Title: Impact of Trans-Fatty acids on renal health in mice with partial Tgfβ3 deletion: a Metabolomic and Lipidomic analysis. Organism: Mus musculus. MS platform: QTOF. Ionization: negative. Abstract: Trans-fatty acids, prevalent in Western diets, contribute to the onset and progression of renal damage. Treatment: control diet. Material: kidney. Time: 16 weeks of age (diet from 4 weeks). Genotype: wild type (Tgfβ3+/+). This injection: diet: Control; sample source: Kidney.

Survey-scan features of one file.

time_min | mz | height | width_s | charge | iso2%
34.11 | 253.925 | 1.4e3 | 9 | - | -
34.12 | 195.913 | 1.3e3 | 60 | - | -
34.14 | 152.994 | 1.8e3 | 33 | - | -
34.14 | 307.969 | 1.0e3 | 206 | - | -
34.17 | 336.989 | 9.5e2 | 168 | - | -
34.19 | 153.912 | 8.9e2 | 28 | - | -
34.26 | 336.870 | 1.3e3 | 12 | - | -
34.27 | 308.880 | 9.3e2 | 16 | - | -
34.27 | 158.942 | 8.8e2 | 15 | - | -
34.31 | 382.989 | 8.8e2 | 200 | - | -
34.32 | 179.911 | 1.2e3 | 80 | - | -
34.32 | 266.970 | 1.1e3 | 90 | - | -
34.32 | 242.987 | 1.0e3 | 7 | - | -
34.36 | 386.984 | 1.4e3 | 218 | - | -
34.41 | 122.950 | 8.8e2 | 37 | - | -
34.42 | 432.002 | 1.2e3 | 36 | - | -
34.44 | 184.003 | 1.9e3 | 33 | - | -
34.47 | 162.951 | 1.1e3 | 76 | - | -
34.49 | 194.989 | 9.6e2 | 56 | - | -
34.51 | 400.974 | 1.1e3 | 115 | - | -
34.52 | 145.947 | 2.6e3 | 20 | - | -
34.54 | 235.925 | 2.4e3 | 13 | - | -
34.54 | 253.924 | 1.5e3 | 14 | - | -
34.54 | 158.938 | 1.0e3 | 9 | - | -
34.56 | 297.903 | 1.5e3 | 75 | - | -
34.56 | 207.923 | 9.2e2 | 34 | - | -
34.61 | 888.936 | 2.0e3 | 62 | - | -
34.62 | 236.913 | 8.8e2 | 44 | - | -
34.64 | 255.943 | 1.2e3 | 53 | - | -
34.64 | 147.941 | 1.0e3 | 34 | - | -
34.64 | 353.861 | 9.5e2 | 91 | - | -
34.66 | 119.932 | 9.6e2 | 84 | - | -
34.66 | 256.952 | 9.2e2 | 6 | - | -
34.67 | 256.935 | 1.5e3 | 53 | - | -
34.67 | 371.004 | 1.0e3 | 118 | - | -
34.71 | 182.916 | 1.0e3 | 26 | - | -
34.72 | 132.906 | 9.7e2 | 57 | - | -
34.74 | 221.968 | 1.8e3 | 34 | - | -
34.74 | 248.583 | 1.3e3 | 47 | - | -
34.77 | 371.954 | 9.1e2 | 23 | - | -
34.79 | 345.957 | 9.8e2 | 191 | - | -
34.80 | 185.884 | 9.5e2 | 39 | - | -
34.82 | 290.969 | 1.0e3 | 66 | - | -
34.84 | 253.924 | 1.4e3 | 19 | - | -
34.84 | 264.906 | 9.6e2 | 13 | - | -
34.84 | 358.956 | 9.3e2 | 100 | - | -
34.85 | 282.970 | 9.0e2 | 32 | - | -
34.87 | 431.004 | 2.2e3 | 9 | - | -
34.87 | 181.992 | 1.5e3 | 105 | - | -
34.90 | 146.955 | 3.0e3 | 15 | - | -
34.92 | 430.046 | 1.1e3 | 39 | - | -
34.94 | 432.001 | 1.2e3 | 83 | - | -
34.94 | 158.940 | 1.0e3 | 14 | - | -
34.95 | 182.916 | 1.1e3 | 13 | - | -
34.97 | 145.947 | 2.1e3 | 13 | - | -
34.97 | 218.979 | 9.3e2 | 56 | - | -
35.04 | 102.933 | 9.6e2 | 19 | - | -
35.07 | 431.976 | 1.1e3 | 32 | - | -
35.07 | 533.029 | 1.0e3 | 24 | - | -
35.09 | 467.918 | 9.3e2 | 94 | - | -
35.10 | 330.954 | 2.0e3 | 67 | - | -
35.10 | 292.986 | 1.2e3 | 18 | - | -
35.12 | 356.988 | 1.3e3 | 17 | - | -
35.12 | 242.986 | 9.5e2 | 19 | - | -
35.14 | 336.874 | 9.2e2 | 29 | - | -
35.17 | 248.963 | 1.1e3 | 19 | - | -
35.17 | 366.907 | 1.0e3 | 71 | - | -
35.20 | 152.994 | 2.0e3 | 56 | - | -
35.20 | 182.917 | 1.0e3 | 9 | - | -
35.22 | 305.029 | 9.0e2 | 76 | - | -
35.32 | 310.986 | 1.7e3 | 166 | - | -
35.32 | 255.945 | 1.1e3 | 30 | - | -
35.32 | 336.859 | 9.7e2 | 18 | - | -
35.34 | 253.922 | 1.6e3 | 29 | - | -
35.34 | 255.943 | 1.3e3 | 134 | - | -
35.39 | 218.884 | 1.4e3 | 28 | - | -
35.39 | 420.845 | 1.4e3 | 115 | - | -
35.39 | 256.952 | 1.3e3 | 61 | - | -
35.40 | 182.916 | 1.2e3 | 36 | - | -
35.42 | 145.947 | 2.0e3 | 18 | - | -
35.45 | 209.006 | 9.5e2 | 11 | - | -
35.47 | 326.853 | 9.5e2 | 49 | - | -
35.47 | 289.906 | 8.8e2 | 56 | - | -
35.50 | 330.954 | 1.5e3 | 12 | - | -
35.52 | 221.969 | 1.5e3 | 30 | - | -
35.54 | 248.965 | 9.3e2 | 56 | - | -
35.57 | 371.956 | 9.1e2 | 38 | - | -
35.59 | 166.939 | 9.1e2 | 14 | - | -
35.62 | 236.913 | 1.1e3 | 47 | - | -
35.64 | 158.945 | 9.5e2 | 19 | - | -
35.69 | 456.009 | 9.4e2 | 148 | - | -
35.74 | 420.848 | 1.1e3 | 18 | - | -
35.77 | 209.931 | 1.1e3 | 7 | - | -
35.80 | 218.981 | 9.2e2 | 53 | - | -
35.82 | 227.913 | 1.3e3 | 26 | - | -
35.84 | 327.971 | 1.2e3 | 26 | - | -
35.85 | 253.924 | 1.4e3 | 13 | - | -
35.85 | 494.970 | 1.0e3 | 137 | - | -
35.85 | 102.933 | 9.7e2 | 20 | - | -
35.85 | 300.937 | 9.3e2 | 132 | - | -
35.89 | 218.885 | 1.3e3 | 80 | - | -
35.90 | 938.932 | 1.0e3 | 139 | - | -
35.95 | 152.994 | 1.3e3 | 21 | - | -
35.95 | 431.993 | 1.0e3 | 8 | - | -
35.97 | 181.977 | 1.1e3 | 31 | - | -
35.99 | 158.949 | 1.2e3 | 4 | - | -
35.99 | 402.976 | 9.4e2 | 327 | - | -
36.02 | 146.955 | 2.4e3 | 13 | - | -
36.12 | 327.968 | 9.7e2 | 9 | - | -
36.15 | 432.002 | 1.0e3 | 21 | - | -
36.19 | 102.934 | 1.0e3 | 10 | - | -
36.19 | 158.939 | 8.9e2 | 11 | - | -
36.20 | 172.966 | 9.0e2 | 176 | - | -
36.22 | 204.957 | 1.0e3 | 41 | - | -
36.24 | 213.018 | 1.0e3 | 83 | - | -
36.27 | 182.917 | 9.2e2 | 12 | - | -
36.29 | 146.955 | 2.8e3 | 11 | - | -
36.29 | 371.956 | 9.3e2 | 144 | - | -
36.35 | 327.185 | 9.7e2 | 85 | - | -
36.39 | 145.947 | 1.6e3 | 9 | - | -
36.39 | 311.963 | 1.0e3 | 38 | - | -
36.40 | 544.966 | 1.9e3 | 130 | - | -
36.40 | 264.907 | 1.0e3 | 14 | - | -
36.40 | 150.963 | 9.2e2 | 27 | - | -
36.40 | 606.051 | 9.1e2 | 85 | - | -
36.42 | 531.970 | 1.2e3 | 128 | - | -
36.44 | 152.994 | 1.3e3 | 42 | - | -
36.49 | 221.969 | 1.3e3 | 17 | - | -
36.49 | 365.921 | 9.2e2 | 11 | - | -
36.50 | 172.991 | 1.0e3 | 12 | - | -
36.57 | 218.980 | 8.9e2 | 18 | - | -
36.57 | 208.916 | 8.9e2 | 42 | - | -
36.59 | 289.907 | 9.1e2 | 72 | - | -
36.62 | 594.963 | 3.0e3 | 174 | 1 | -
36.62 | 266.969 | 8.8e2 | 58 | - | -
36.64 | 239.905 | 2.1e3 | 131 | - | -
36.67 | 304.031 | 1.3e3 | 182 | - | -
36.72 | 195.912 | 1.0e3 | 13 | - | -
36.74 | 256.953 | 1.3e3 | 9 | - | -
36.75 | 227.913 | 9.0e2 | 26 | - | -
36.84 | 248.965 | 9.1e2 | 30 | - | -
36.84 | 366.906 | 8.9e2 | 63 | - | -
36.85 | 182.915 | 1.0e3 | 72 | - | -
36.87 | 311.967 | 9.8e2 | 8 | - | -
36.90 | 253.921 | 1.7e3 | 41 | - | -
36.95 | 331.983 | 9.6e2 | 41 | - | -
37.00 | 291.881 | 8.8e2 | 22 | - | -
37.02 | 176.951 | 1.0e3 | 8 | - | -
37.04 | 297.903 | 9.6e2 | 75 | - | -
37.05 | 235.926 | 2.1e3 | 28 | - | -
37.05 | 432.001 | 9.9e2 | 60 | - | -
37.05 | 327.970 | 8.9e2 | 35 | - | -
37.09 | 152.995 | 1.3e3 | 9 | - | -
37.12 | 363.927 | 9.5e2 | 318 | - | -
37.17 | 313.941 | 9.8e2 | 17 | - | -
37.19 | 204.957 | 9.9e2 | 58 | - | -
37.20 | 242.944 | 9.2e2 | 16 | - | -
37.22 | 292.983 | 1.1e3 | 21 | - | -
37.25 | 152.994 | 1.2e3 | 6 | - | -
37.25 | 430.047 | 1.1e3 | 110 | - | -
37.25 | 327.965 | 1.0e3 | 28 | - | -
37.29 | 235.925 | 1.9e3 | 47 | - | -
37.35 | 253.921 | 2.0e3 | 81 | - | -
37.37 | 181.977 | 1.0e3 | 110 | - | -
37.37 | 218.979 | 9.1e2 | 44 | - | -
37.40 | 239.904 | 1.6e3 | 11 | - | -
37.40 | 176.950 | 1.0e3 | 19 | - | -
37.49 | 236.967 | 1.1e3 | 6 | - | -
37.52 | 255.944 | 9.8e2 | 18 | - | -
37.54 | 99.945 | 9.3e2 | 22 | - | -
37.59 | 100.953 | 1.3e3 | 131 | - | -
37.59 | 292.982 | 9.8e2 | 16 | - | -
37.69 | 221.970 | 1.2e3 | 60 | - | -
37.74 | 196.971 | 1.1e3 | 49 | - | -
37.74 | 158.950 | 8.8e2 | 7 | - | -
37.75 | 239.905 | 2.1e3 | 128 | - | -
37.77 | 102.934 | 9.9e2 | 16 | - | -
37.79 | 152.995 | 1.1e3 | 12 | - | -
37.80 | 181.989 | 1.1e3 | 11 | - | -
37.80 | 327.968 | 9.4e2 | 14 | - | -
37.85 | 218.885 | 1.0e3 | 23 | - | -
37.87 | 221.972 | 1.1e3 | 9 | - | -
37.90 | 311.963 | 1.1e3 | 148 | - | -
37.90 | 188.949 | 8.9e2 | 19 | - | -
37.94 | 140.941 | 1.1e3 | 51 | - | -
37.95 | 176.951 | 1.1e3 | 27 | - | -
37.95 | 92.902 | 9.1e2 | 19 | - | -
37.97 | 292.982 | 9.9e2 | 61 | - | -
37.97 | 310.986 | 9.6e2 | 46 | - | -
38.04 | 152.995 | 1.2e3 | 12 | - | -
38.04 | 176.955 | 9.2e2 | 15 | - | -
38.07 | 255.943 | 9.6e2 | 37 | - | -
38.09 | 154.991 | 2.8e3 | 16 | - | -
38.12 | 102.933 | 9.7e2 | 14 | - | -
38.15 | 181.992 | 9.3e2 | 24 | - | -
38.17 | 235.925 | 1.9e3 | 12 | - | -
38.19 | 99.945 | 8.9e2 | 43 | - | -
38.25 | 221.975 | 1.4e3 | 6 | - | -
38.30 | 310.985 | 1.2e3 | 22 | - | -
38.30 | 176.954 | 1.1e3 | 5 | - | -
38.30 | 292.987 | 9.3e2 | 11 | - | -
38.34 | 221.969 | 1.2e3 | 16 | - | -
38.35 | 218.885 | 9.6e2 | 38 | - | -
38.37 | 102.934 | 1.0e3 | 15 | - | -
38.42 | 176.950 | 1.1e3 | 4 | - | -
38.47 | 152.994 | 1.1e3 | 31 | - | -
38.54 | 221.974 | 1.1e3 | 15 | - | -
38.60 | 255.942 | 9.8e2 | 4 | - | -
38.65 | 235.926 | 1.5e3 | 7 | - | -
38.72 | 292.985 | 8.8e2 | 30 | - | -
38.74 | 102.934 | 1.0e3 | 28 | - | -
38.82 | 176.950 | 1.1e3 | 21 | - | -
38.87 | 176.956 | 9.1e2 | 14 | - | -
38.90 | 253.923 | 1.4e3 | 7 | - | -
38.90 | 310.986 | 1.2e3 | 11 | - | -
38.94 | 221.974 | 1.1e3 | 25 | - | -
38.95 | 255.944 | 9.8e2 | 70 | - | -
39.02 | 154.991 | 2.2e3 | 8 | - | -
39.07 | 218.885 | 9.5e2 | 24 | - | -
39.20 | 221.968 | 1.1e3 | 5 | - | -
39.20 | 299.025 | 9.4e2 | 39 | - | -
39.29 | 235.925 | 1.6e3 | 10 | - | -
39.32 | 249.981 | 1.1e3 | 11 | - | -
39.35 | 182.915 | 9.0e2 | 14 | - | -
39.44 | 221.970 | 1.3e3 | 22 | - | -
39.45 | 292.983 | 8.9e2 | 19 | - | -
39.60 | 327.969 | 9.8e2 | 62 | - | -
39.65 | 221.975 | 1.2e3 | 7 | - | -
39.69 | 336.859 | 9.8e2 | 17 | - | -
39.70 | 292.985 | 9.3e2 | 6 | - | -
39.77 | 158.940 | 1.0e3 | 6 | - | -
39.82 | 93.035 | 2.4e3 | 8 | - | -
